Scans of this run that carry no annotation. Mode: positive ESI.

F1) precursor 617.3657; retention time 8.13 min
Ion m/z, Abund
101.0645, 25
142.9349, 41
175.1523, 25
180.1419, 25
195.0589, 36
217.1455, 30
265.1003, 39
268.1100, 29
365.2900, 24
368.2637, 26
381.1170, 26
449.3394, 44
493.3454, 41
497.3781, 49
513.3674, 41
514.3773, 24
529.2734, 37
537.3751, 21
538.4691, 100
539.4683, 75
539.5086, 24
613.3325, 25

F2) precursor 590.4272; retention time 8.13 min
Ion m/z, Abund
133.0860, 7
179.0043, 9
199.1339, 7
283.1788, 15
284.1856, 10
299.2958, 8
299.7397, 11
329.1591, 8
343.3195, 8
350.2115, 8
493.4081, 53
494.4134, 21
495.4197, 10
507.3190, 8
510.4371, 100
511.4433, 35
512.4406, 11
515.3975, 25
587.2444, 7
587.5046, 8
587.9529, 9
588.4489, 6

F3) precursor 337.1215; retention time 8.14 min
Ion m/z, Abund
149.0188, 64
164.9106, 100
335.1889, 60

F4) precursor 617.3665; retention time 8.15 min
Ion m/z, Abund
102.0643, 10
117.0898, 10
125.0938, 10
142.9374, 21
195.0579, 17
233.1812, 10
239.0843, 30
295.6918, 11
320.7514, 10
366.1378, 10
405.2847, 11
449.3210, 16
450.3355, 11
495.8393, 10
497.3823, 31
498.3903, 21
514.3755, 10
537.3791, 15
538.3363, 10
538.4665, 100
591.3468, 16
614.4421, 10

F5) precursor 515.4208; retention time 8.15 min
Ion m/z, Abund
105.0322, 91
143.0134, 61
161.9674, 70
177.0889, 85
193.1559, 70
225.0562, 91
229.1398, 64
238.1684, 76
260.9326, 64
419.3681, 55
495.4190, 100
513.3525, 76
513.4094, 42

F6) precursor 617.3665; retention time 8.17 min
Ion m/z, Abund
142.9403, 23
151.0342, 15
177.1103, 10
186.0902, 10
239.0869, 22
265.1017, 12
265.1625, 11
287.1458, 11
327.2050, 11
365.1327, 10
373.7861, 10
405.3152, 12
429.7874, 10
493.4041, 12
497.3828, 40
498.3874, 11
513.3837, 17
537.3765, 24
537.4296, 14
538.4693, 100
539.4759, 44
540.4772, 12

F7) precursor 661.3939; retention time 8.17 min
Ion m/z, Abund
142.9400, 30
221.0744, 26
229.1429, 26
232.8961, 23
265.1017, 83
265.1600, 23
296.2392, 36
299.2513, 27
311.3010, 23
324.7090, 23
378.8036, 24
469.3499, 23
481.4075, 23
538.4647, 51
539.4666, 26
541.4072, 100
542.4111, 59
582.3860, 29
608.9291, 23
616.4503, 33
616.9511, 31
646.5381, 23

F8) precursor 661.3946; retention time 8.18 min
Ion m/z, Abund
142.9399, 28
195.0569, 26
239.0830, 43
243.1167, 19
265.0971, 31
287.1428, 18
309.1265, 19
467.3669, 19
538.4666, 35
541.4101, 100
542.4120, 61
543.4199, 18
557.3924, 30
558.4063, 25
574.3086, 18
581.4045, 23
582.5005, 36
583.4977, 36
584.4880, 16
616.4617, 15
650.9637, 20
659.4744, 35

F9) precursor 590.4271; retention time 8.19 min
Ion m/z, Abund
129.9839, 6
177.1099, 8
179.1322, 5
275.2548, 6
278.1817, 5
283.1738, 17
299.2944, 13
309.1895, 5
343.3146, 7
365.1322, 6
405.3623, 5
493.4099, 68
494.4131, 39
495.4167, 8
510.4372, 100
511.4375, 38
511.5003, 7
512.4400, 8
515.3910, 10
550.4204, 5
587.4152, 9
588.5706, 6

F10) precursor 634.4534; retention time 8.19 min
Ion m/z, Abund
112.0846, 6
133.0861, 7
141.1124, 7
173.1637, 6
231.1971, 8
232.1958, 10
235.0980, 6
252.9941, 7
270.7086, 8
276.8834, 6
299.2979, 10
327.2011, 11
383.2706, 10
525.8399, 6
537.4384, 41
538.4457, 8
554.4631, 100
555.4655, 43
556.4698, 8
559.4221, 32
631.2676, 9
632.5510, 6

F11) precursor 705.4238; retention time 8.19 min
Ion m/z, Abund
105.0322, 18
133.0643, 18
212.9213, 18
215.0899, 18
233.1298, 24
239.0868, 35
282.1017, 19
305.1406, 17
309.1230, 32
337.1281, 18
365.1353, 100
383.2550, 21
405.2890, 30
510.1210, 19
560.3157, 23
585.4342, 95
585.7812, 28
586.4409, 50
605.4586, 18
617.3281, 50
618.3367, 38
699.0461, 23

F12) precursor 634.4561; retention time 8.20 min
Ion m/z, Abund
177.1104, 3
299.2867, 3
327.2022, 5
337.0989, 4
365.1421, 3
537.4373, 35
538.4424, 10
554.4622, 100
555.4647, 27
556.4723, 8
557.4741, 3
559.4177, 23

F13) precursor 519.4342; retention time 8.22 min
Ion m/z, Abund
115.1116, 14
117.0911, 6
173.1543, 29
174.1575, 12
175.1330, 5
231.1943, 14
232.1980, 5
233.1725, 6
269.7212, 11
272.1958, 7
298.7392, 9
299.2493, 8
356.7869, 9
441.3473, 6
481.8659, 6
510.8927, 100
511.3934, 39
511.8947, 15
513.3703, 17
513.8713, 16
514.3710, 5
517.3376, 6

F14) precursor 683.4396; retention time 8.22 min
Ion m/z, Abund
366.1367, 4
559.4181, 54
560.4211, 23
561.4236, 5
582.5039, 3
583.4965, 5
598.4846, 6
599.4872, 6
600.4931, 8
603.4438, 100
604.4460, 43
605.4492, 13

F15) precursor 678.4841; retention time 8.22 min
Ion m/z, Abund
99.1193, 3
101.0985, 4
105.0363, 4
152.9892, 4
185.9032, 3
191.1031, 3
195.1257, 4
223.1249, 4
250.2756, 4
264.2706, 4
337.1075, 9
365.1337, 21
385.2544, 3
554.4745, 4
581.4642, 20
582.4884, 12
583.5009, 10
591.1733, 4
598.4899, 100
599.4933, 38
600.4949, 5
603.4442, 32

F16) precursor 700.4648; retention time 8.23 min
Ion m/z, Abund
142.9362, 6
233.0645, 4
233.1845, 3
239.0891, 6
265.1015, 4
337.1007, 5
559.4221, 5
560.1840, 3
560.4097, 4
575.3879, 5
585.4304, 21
601.4268, 4
603.4435, 100
604.4490, 36
605.4515, 12
606.4534, 3
619.4070, 21
620.4222, 5
621.4210, 4

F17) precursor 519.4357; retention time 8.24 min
Ion m/z, Abund
115.1111, 18
117.0908, 12
173.1531, 40
174.1556, 9
175.1333, 7
214.1560, 8
231.1948, 20
233.1736, 8
243.1772, 10
269.7198, 17
270.2207, 7
272.1988, 10
289.2350, 7
298.7406, 11
301.2155, 6
347.2766, 6
356.7773, 5
510.8926, 100
511.3935, 69
511.8943, 30
513.3716, 33
513.8705, 20

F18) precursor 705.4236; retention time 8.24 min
Ion m/z, Abund
142.9398, 6
195.0606, 8
237.0701, 6
239.0880, 12
249.2256, 5
265.1000, 7
283.1160, 8
284.1155, 5
287.1494, 7
309.1248, 5
353.1497, 6
365.1370, 20
585.4333, 100
586.4387, 51
587.4395, 9
601.4327, 9
602.4338, 5
603.4394, 5
603.4499, 5
604.4437, 7
625.4924, 6
626.4935, 7

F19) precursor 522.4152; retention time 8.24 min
Ion m/z, Abund
115.1108, 25
117.0909, 15
173.1534, 52
175.1340, 11
214.1559, 21
231.1950, 12
233.1778, 15
243.1759, 19
269.7191, 15
272.1967, 14
298.7396, 14
299.2424, 13
327.7620, 11
510.8926, 100
511.3932, 86
511.8950, 33
513.3701, 70
513.8724, 40
514.8724, 11
519.4053, 53
519.9077, 52
520.4122, 13

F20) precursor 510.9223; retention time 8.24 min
Ion m/z, Abund
115.1130, 36
117.0893, 49
173.1531, 100
175.1299, 18
189.1465, 14
203.1638, 14
214.1545, 29
231.1942, 51
233.1751, 39
241.2024, 18
243.1743, 21
261.1986, 15
261.7073, 14
269.7182, 43
270.2221, 29
289.2373, 29
290.2400, 21
298.7396, 22
299.2396, 23
347.2820, 18
350.2604, 16
405.3195, 18

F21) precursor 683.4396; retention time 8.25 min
Ion m/z, Abund
366.1372, 4
393.2167, 3
559.4199, 13
560.4189, 7
599.4949, 10
600.5007, 5
603.4441, 100
604.4457, 33
605.4512, 6
653.4489, 4

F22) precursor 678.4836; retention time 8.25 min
Ion m/z, Abund
89.0600, 5
161.1185, 5
211.2507, 5
233.0084, 5
309.3258, 5
324.1647, 5
337.1022, 28
343.3180, 5
365.1352, 38
366.1410, 17
367.1355, 9
451.2298, 6
455.1872, 5
581.4626, 28
582.4703, 12
582.5204, 5
598.4897, 100
599.4912, 55
600.4961, 12
603.4472, 45
606.8460, 6
613.4463, 5

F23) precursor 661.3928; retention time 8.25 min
Ion m/z, Abund
133.0849, 28
207.0986, 28
237.0529, 28
238.9792, 28
239.0859, 65
240.0951, 34
252.1726, 38
269.7119, 28
331.1789, 31
343.3193, 28
377.2729, 28
410.8917, 30
540.9045, 32
541.4105, 96
542.4191, 57
543.4044, 36
557.4017, 45
581.4625, 100
582.4708, 46
584.5038, 30
620.9094, 32
659.5547, 30

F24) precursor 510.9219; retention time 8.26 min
Ion m/z, Abund
115.1120, 24
117.0900, 21
173.1539, 100
175.1326, 12
185.1335, 7
214.1539, 8
231.1961, 21
233.1739, 19
241.2007, 8
243.1767, 17
251.1876, 9
269.7210, 26
270.2221, 12
272.1950, 7
289.2347, 11
291.2177, 7
298.7400, 17
301.2164, 8
327.7596, 10
328.2584, 7
405.3212, 10
463.3624, 9

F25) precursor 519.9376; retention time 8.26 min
Ion m/z, Abund
115.1116, 15
117.0913, 11
173.1540, 35
174.1565, 7
214.1536, 10
231.1954, 14
233.1750, 8
241.2005, 5
243.1746, 10
269.7190, 18
272.1962, 9
298.7415, 12
301.2184, 9
327.7617, 10
328.2622, 6
347.2810, 5
510.8931, 100
511.3951, 63
511.8954, 23
513.3696, 41
513.8718, 24
514.3698, 6

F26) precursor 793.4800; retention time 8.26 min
Ion m/z, Abund
117.0899, 7
151.0380, 9
191.1059, 7
217.0110, 8
327.1400, 7
365.1351, 9
405.3051, 7
484.3130, 7
585.4382, 8
661.3586, 7
670.5510, 12
673.4875, 100
674.4865, 40
691.5038, 13
692.4969, 33
693.5031, 19
694.5098, 12
698.4105, 10
705.3853, 16
772.0151, 8
791.3419, 7
791.5840, 15

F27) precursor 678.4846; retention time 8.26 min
Ion m/z, Abund
133.0865, 5
184.8881, 5
203.0615, 5
258.8719, 5
277.9265, 5
337.1045, 14
343.3257, 5
347.1380, 5
365.1349, 34
366.1361, 7
371.2357, 3
385.1490, 5
385.2700, 6
581.4614, 6
582.4704, 13
582.5156, 5
598.4883, 100
599.4906, 33
600.5021, 13
601.4965, 4
603.4405, 14
634.7382, 5

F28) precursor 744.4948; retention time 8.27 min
Ion m/z, Abund
115.1109, 6
117.0885, 6
173.1523, 28
174.1552, 5
175.1317, 9
185.1349, 4
214.1535, 15
231.1941, 20
232.1992, 5
233.1757, 13
241.1996, 5
243.1726, 10
270.2232, 4
298.7414, 7
327.7627, 5
347.2751, 5
405.3214, 5
629.4611, 21
647.4693, 100
648.4733, 36
649.4827, 14
669.5079, 5

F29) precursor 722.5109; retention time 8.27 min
Ion m/z, Abund
109.0679, 6
181.1522, 9
183.0974, 7
217.1810, 7
223.0893, 6
235.2017, 6
243.0938, 7
265.1148, 7
322.9132, 6
350.1263, 7
381.3154, 7
415.2315, 7
453.3017, 6
466.0079, 7
625.4904, 18
626.5211, 17
637.3505, 6
642.5142, 100
643.5190, 30
644.5243, 21
647.4677, 17
704.6909, 7

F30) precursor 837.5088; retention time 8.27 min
Ion m/z, Abund
240.0932, 14
272.1958, 14
297.7023, 14
557.4253, 14
629.4625, 20
630.4630, 20
705.3809, 32
717.5132, 100
718.5142, 26
735.5353, 20
736.5240, 43
737.5225, 23
749.4095, 50
750.4042, 27
751.4058, 16
758.5852, 19
759.5209, 16
782.7413, 14
833.5027, 15
834.3710, 18
835.3705, 14
835.6151, 15

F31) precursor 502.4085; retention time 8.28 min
Ion m/z, Abund
115.0751, 6
115.1115, 45
117.0908, 64
159.1379, 6
166.1258, 5
173.1541, 100
174.1568, 15
175.1326, 69
176.1339, 7
203.1627, 6
231.1962, 21
233.1739, 64
234.1761, 10
291.2173, 32
349.2557, 23
350.2601, 9
407.2983, 15
425.3082, 6
465.3436, 9
483.3546, 5
499.3980, 16
500.3994, 21

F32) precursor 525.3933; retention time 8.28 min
Ion m/z, Abund
115.1122, 8
173.1541, 16
185.1355, 6
214.1551, 13
231.1964, 6
233.1720, 5
243.1753, 13
272.1958, 10
272.6996, 12
289.2336, 5
301.2187, 9
330.7398, 6
429.2888, 5
513.3713, 21
513.8712, 45
514.3746, 26
514.8773, 7
521.8838, 34
522.3862, 100
522.8860, 59
523.3885, 18
523.8878, 7

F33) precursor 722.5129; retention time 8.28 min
Ion m/z, Abund
133.0827, 8
143.0873, 8
169.0806, 10
211.2364, 8
214.9687, 9
231.1912, 8
299.2894, 8
337.0966, 8
349.2675, 8
365.1309, 8
369.7766, 8
431.3719, 8
438.2870, 11
449.3148, 8
625.4868, 17
642.5168, 100
643.1172, 8
643.5181, 35
644.5270, 15
647.4758, 16
719.3342, 8
719.5385, 8

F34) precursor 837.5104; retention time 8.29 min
Ion m/z, Abund
115.1127, 21
160.0252, 18
231.1942, 20
275.2088, 21
416.2045, 20
493.3374, 25
572.1716, 20
630.4829, 19
686.3315, 19
714.5809, 21
717.5117, 100
718.5096, 73
735.5132, 20
736.5247, 59
737.5280, 41
738.5338, 24
749.4133, 38
750.4297, 24
753.2822, 20
756.5051, 22
757.0629, 19
758.5676, 23

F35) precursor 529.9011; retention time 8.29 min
Ion m/z, Abund
117.0906, 33
167.1036, 22
173.1573, 38
195.1147, 23
233.1745, 38
250.0650, 22
251.1668, 22
272.1598, 23
309.2366, 34
312.7517, 22
346.2089, 30
365.1426, 45
426.7842, 24
484.3668, 35
485.3769, 23
512.3420, 22
521.3521, 100
521.8560, 84
522.3570, 23
526.3672, 26
526.8710, 28
527.3615, 26

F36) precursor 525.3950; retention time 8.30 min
Ion m/z, Abund
115.1113, 10
117.0912, 4
173.1542, 16
174.1559, 6
175.1323, 4
185.1355, 4
214.1547, 10
231.1973, 8
243.1756, 10
272.1976, 8
272.7008, 7
301.2186, 8
301.7200, 4
513.3683, 18
513.8724, 51
514.3734, 15
514.8783, 8
521.8835, 36
522.3849, 100
522.8865, 55
523.3870, 18
523.8923, 5

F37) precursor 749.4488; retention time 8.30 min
Ion m/z, Abund
115.1112, 47
117.0905, 23
173.1532, 96
185.1329, 16
214.1549, 38
231.1956, 39
233.1730, 18
241.2029, 18
269.7188, 39
289.2351, 25
298.7365, 21
299.2426, 19
327.7603, 18
356.7787, 19
463.3549, 16
629.4603, 100
630.4628, 21
631.4734, 22
669.5130, 22
743.0609, 24
743.5594, 31
744.0621, 18

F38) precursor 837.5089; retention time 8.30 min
Ion m/z, Abund
231.1932, 15
239.0832, 16
247.1372, 15
265.1019, 15
283.1112, 14
299.2481, 17
365.1385, 14
366.1459, 14
453.3484, 15
493.3405, 16
581.4252, 15
629.4537, 14
717.5103, 100
718.5114, 40
735.5292, 16
736.5273, 36
737.5295, 36
740.5569, 15
749.3994, 22
757.5561, 21
834.4619, 16
835.6213, 18

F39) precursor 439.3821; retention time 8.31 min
Ion m/z, Abund
93.0706, 72
96.0887, 69
111.0829, 97
129.0947, 100
133.1033, 72
135.1211, 62
136.1158, 65
147.1153, 69
149.0962, 83
149.1334, 65
159.1160, 69
165.1305, 79
199.1538, 86
205.1549, 72
221.1870, 90
273.1894, 93
355.2603, 76
421.3560, 65
423.4433, 86

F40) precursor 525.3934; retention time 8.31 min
Ion m/z, Abund
115.1109, 16
173.1539, 27
174.1566, 7
185.1353, 10
214.1544, 19
231.1963, 7
233.1745, 4
243.1758, 14
272.1977, 9
272.6981, 9
301.2155, 5
301.7207, 7
429.2817, 5
513.3709, 28
513.8718, 41
514.3734, 22
514.8745, 8
521.8840, 49
522.3852, 100
522.8867, 62
523.3882, 16
523.8882, 9

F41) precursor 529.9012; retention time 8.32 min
Ion m/z, Abund
115.0701, 32
115.1115, 39
117.0900, 49
151.1041, 32
173.1533, 40
233.1786, 31
251.1586, 31
269.8721, 27
291.2273, 28
309.2036, 46
361.7312, 28
419.1912, 26
487.8462, 29
518.8992, 32
519.3822, 49
521.3549, 100
521.8607, 92
522.3611, 68
524.9078, 79
526.7434, 27
527.4070, 27
528.3691, 36

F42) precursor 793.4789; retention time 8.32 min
Ion m/z, Abund
107.9621, 17
142.9438, 24
143.0706, 16
155.0718, 19
239.0854, 15
264.2384, 18
265.1052, 24
271.2620, 16
272.8458, 22
331.1719, 16
337.2891, 19
346.7937, 16
376.2814, 19
428.0132, 19
451.4371, 17
494.2697, 15
594.7466, 18
673.4828, 100
674.4918, 26
713.5220, 16
751.4119, 16
790.6022, 19

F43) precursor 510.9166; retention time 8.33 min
Ion m/z, Abund
115.1116, 41
117.0911, 24
173.1540, 100
174.1568, 14
175.1322, 16
214.1561, 13
231.1950, 36
232.1974, 9
233.1763, 28
241.2007, 17
243.1756, 8
251.1834, 9
269.7192, 36
270.2209, 12
272.1985, 24
272.6965, 8
289.2365, 24
298.7403, 28
301.2174, 7
327.7633, 7
347.2808, 9
405.3195, 12

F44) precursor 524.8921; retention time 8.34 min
Ion m/z, Abund
115.1107, 8
117.0906, 6
173.1524, 26
175.1308, 5
185.1335, 11
214.1553, 23
215.1566, 4
231.1944, 6
243.1753, 14
272.1970, 17
272.6962, 8
301.2188, 6
330.2428, 4
429.2820, 5
513.3718, 35
513.8700, 32
514.3719, 14
514.8763, 6
521.8841, 100
522.3858, 93
522.8854, 45
523.3873, 7

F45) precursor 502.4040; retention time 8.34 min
Ion m/z, Abund
115.0712, 12
115.1104, 37
117.0907, 40
118.0940, 10
145.1206, 10
173.1547, 100
175.1326, 51
176.1365, 18
203.1619, 11
233.1739, 71
234.1804, 13
241.1942, 10
251.1791, 13
291.2160, 44
292.2225, 12
309.2245, 12
349.2585, 37
407.2987, 10
465.3435, 14
483.3437, 10
499.3600, 24
499.3944, 10

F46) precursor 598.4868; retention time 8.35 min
Ion m/z, Abund
117.0576, 15
133.0849, 11
206.1412, 15
208.8964, 13
228.2019, 13
231.1577, 11
265.1503, 13
271.2551, 13
282.9537, 13
290.7284, 13
322.2131, 17
328.3158, 13
344.9003, 12
357.7789, 14
509.1200, 12
586.8979, 14
587.9677, 14
589.9399, 44
590.4421, 24
590.9545, 19
592.4221, 26
596.5113, 100

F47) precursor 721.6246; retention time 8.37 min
Ion m/z, Abund
117.0727, 9
145.1216, 100
146.1245, 13
147.1297, 8
186.1228, 9
217.0783, 8
233.1741, 17
243.1712, 8
249.9202, 9
272.6978, 8
283.2555, 7
289.2364, 22
291.1931, 8
301.2805, 8
310.3546, 8
328.7591, 7
329.2604, 9
365.1438, 7
461.3029, 8
529.2326, 8
579.4466, 9
603.9255, 8

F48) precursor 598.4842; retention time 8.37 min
Ion m/z, Abund
100.0875, 18
117.0899, 17
147.0911, 20
157.1220, 17
158.1268, 35
175.1330, 22
217.1779, 34
235.1589, 19
264.1961, 24
290.7229, 18
293.2005, 36
388.8449, 18
389.2527, 29
411.1980, 17
433.8444, 20
515.3792, 18
586.5271, 21
589.9392, 78
590.4433, 47
590.9507, 19
596.4186, 19
596.5068, 100

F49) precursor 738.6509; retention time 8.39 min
Ion m/z, Abund
115.1119, 4
145.1221, 100
146.1250, 11
173.1545, 9
174.1524, 4
175.1326, 7
217.1800, 29
218.1834, 8
231.1910, 4
233.1741, 9
289.2358, 35
290.2397, 8
337.0994, 4
361.2939, 7
433.3490, 8
434.3578, 6
435.3606, 4
505.4107, 7
578.4724, 4
649.5156, 5
721.5828, 18
722.5801, 11

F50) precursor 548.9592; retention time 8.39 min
Ion m/z, Abund
173.1322, 18
173.1565, 26
201.1225, 18
217.8552, 20
231.1968, 21
243.1743, 18
269.7209, 16
270.2242, 16
272.1956, 32
272.6978, 20
282.2803, 18
291.2269, 18
299.2306, 16
301.2252, 18
327.7577, 16
337.0952, 25
441.8108, 21
539.4900, 20
539.9123, 71
540.4144, 100
540.9145, 37
542.3878, 29

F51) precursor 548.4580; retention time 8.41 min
Ion m/z, Abund
115.1090, 20
117.0892, 8
131.1084, 8
173.1523, 30
175.1341, 9
191.1636, 7
231.1974, 9
232.1958, 8
233.1732, 12
250.2065, 9
300.2908, 10
330.2366, 9
357.2791, 9
388.8019, 8
539.9134, 100
540.4144, 60
540.9192, 24
541.4072, 10
542.3917, 29
542.8954, 13
543.3968, 9
543.8866, 8

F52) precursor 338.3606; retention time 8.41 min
Ion m/z, Abund
113.0994, 37
121.0972, 37
128.1094, 34
142.1249, 61
143.1276, 41
163.1488, 34
184.1657, 41
191.1745, 34
198.1786, 34
203.0643, 36
219.2044, 37
223.2021, 34
233.0752, 37
237.2215, 37
240.2288, 39
251.2435, 34
268.2544, 34
268.9615, 37
297.3320, 36
303.3044, 87
321.3177, 100

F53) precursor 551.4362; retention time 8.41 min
Ion m/z, Abund
115.1103, 19
173.1543, 29
233.1733, 31
243.1732, 15
269.7219, 17
270.2231, 15
282.2838, 20
298.7451, 19
301.2185, 15
539.9112, 70
540.4139, 86
540.9152, 53
541.4066, 15
542.3885, 53
542.8923, 34
543.3878, 29
548.4251, 100
548.5052, 33
548.9279, 94
549.4281, 50
549.5060, 15
549.9337, 18

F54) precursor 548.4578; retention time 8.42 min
Ion m/z, Abund
115.1113, 17
117.0913, 11
173.1537, 32
214.1540, 5
231.1955, 15
233.1744, 5
243.1749, 5
269.7189, 14
270.2246, 9
289.2352, 4
298.7405, 13
301.2177, 5
327.7633, 5
385.8041, 7
405.3201, 8
539.9142, 100
540.4172, 51
540.9135, 20
541.4196, 5
541.9197, 5
542.3898, 38
542.8948, 13

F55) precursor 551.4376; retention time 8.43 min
Ion m/z, Abund
115.1113, 16
117.0916, 20
173.1532, 40
214.1568, 19
231.1944, 27
233.1748, 26
243.1780, 22
269.7182, 14
272.1961, 15
289.2345, 14
298.7390, 23
539.9125, 65
540.4178, 77
540.9185, 37
541.4198, 19
542.3915, 80
542.8939, 40
543.3935, 16
548.4274, 94
548.9290, 100
549.4295, 45
549.9295, 20

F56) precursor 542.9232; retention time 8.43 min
Ion m/z, Abund
115.1111, 26
117.0914, 34
173.1533, 100
175.1322, 27
212.1758, 12
214.1559, 24
231.1944, 36
233.1733, 23
243.1775, 39
269.7182, 29
272.1949, 20
289.2373, 24
301.2213, 15
327.7580, 16
369.2562, 18
371.2419, 14
405.3197, 18
406.3274, 13
539.9123, 63
540.4156, 69
540.9164, 19
541.4219, 15

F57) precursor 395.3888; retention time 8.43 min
Ion m/z, Abund
91.0543, 58
93.0687, 63
105.0682, 56
107.0846, 100
107.9633, 58
109.0992, 58
117.9608, 49
121.0995, 53
143.0843, 56
145.0993, 84
149.0235, 79
153.1148, 60
156.1855, 56
157.1056, 93
197.1362, 58
201.1623, 51
214.1680, 67
255.2129, 86
256.2112, 53
287.2735, 51
301.2863, 51
329.3293, 60

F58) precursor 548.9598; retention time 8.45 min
Ion m/z, Abund
115.1113, 14
117.0908, 11
173.1534, 22
175.1332, 5
214.1552, 5
231.1956, 11
233.1753, 9
243.1763, 7
269.7185, 15
270.2195, 6
272.1965, 6
289.2365, 4
298.7396, 7
301.2176, 6
327.7639, 4
539.9128, 100
540.4150, 62
540.9161, 25
541.4163, 6
542.3901, 24
542.8919, 14
543.3918, 5

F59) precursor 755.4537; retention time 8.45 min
Ion m/z, Abund
115.1122, 9
173.1531, 22
185.1288, 5
214.1537, 17
231.1937, 8
243.1783, 7
269.7185, 8
272.1893, 5
291.2151, 5
306.7299, 5
330.2367, 5
339.2416, 5
365.1374, 100
366.1376, 25
367.1378, 9
389.2491, 5
746.0465, 5
747.9985, 5
751.5627, 8
752.0795, 9
752.5457, 5
753.0729, 6

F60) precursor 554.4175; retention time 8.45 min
Ion m/z, Abund
115.1111, 10
117.0909, 10
173.1540, 20
185.1363, 5
214.1531, 18
215.1575, 5
231.1960, 8
233.1737, 6
243.1750, 18
272.1989, 5
301.2210, 5
301.7169, 8
330.2361, 5
542.3909, 24
542.8927, 34
543.3933, 16
543.8950, 7
550.9052, 84
551.4072, 100
551.9072, 66
552.4122, 20
552.9090, 9

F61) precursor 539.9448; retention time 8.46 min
Ion m/z, Abund
115.1121, 38
117.0911, 21
173.1537, 100
174.1560, 10
175.1326, 19
214.1545, 11
231.1958, 35
232.1982, 8
233.1741, 18
241.1998, 11
243.1766, 20
249.2066, 7
269.7193, 34
270.2203, 15
272.1969, 22
289.2377, 23
291.2154, 10
298.7407, 27
299.2419, 9
327.7628, 9
356.7808, 11
405.3199, 10

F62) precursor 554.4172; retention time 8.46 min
Ion m/z, Abund
115.1119, 9
117.0910, 5
173.1530, 14
185.1353, 5
214.1561, 16
231.1923, 8
243.1749, 11
272.1959, 5
272.6985, 9
301.2164, 7
301.7166, 4
330.2369, 4
429.2826, 4
542.3942, 17
542.8929, 34
543.3935, 19
543.8976, 5
550.9048, 89
551.4070, 100
551.9082, 93
552.4072, 26
552.9095, 6

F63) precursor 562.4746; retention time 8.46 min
Ion m/z, Abund
115.1148, 28
117.0889, 29
124.1219, 21
173.1540, 92
231.1974, 20
233.1784, 20
252.1789, 22
253.0542, 20
272.1892, 22
278.2514, 20
290.2372, 23
338.2315, 21
539.9122, 56
550.8813, 31
551.3712, 50
553.9304, 69
554.4314, 35
558.8887, 94
559.3457, 40
559.3830, 51
559.8958, 100
560.3798, 55

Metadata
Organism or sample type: Homo sapiens
MS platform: maXis
Sample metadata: material: skin swab
Title: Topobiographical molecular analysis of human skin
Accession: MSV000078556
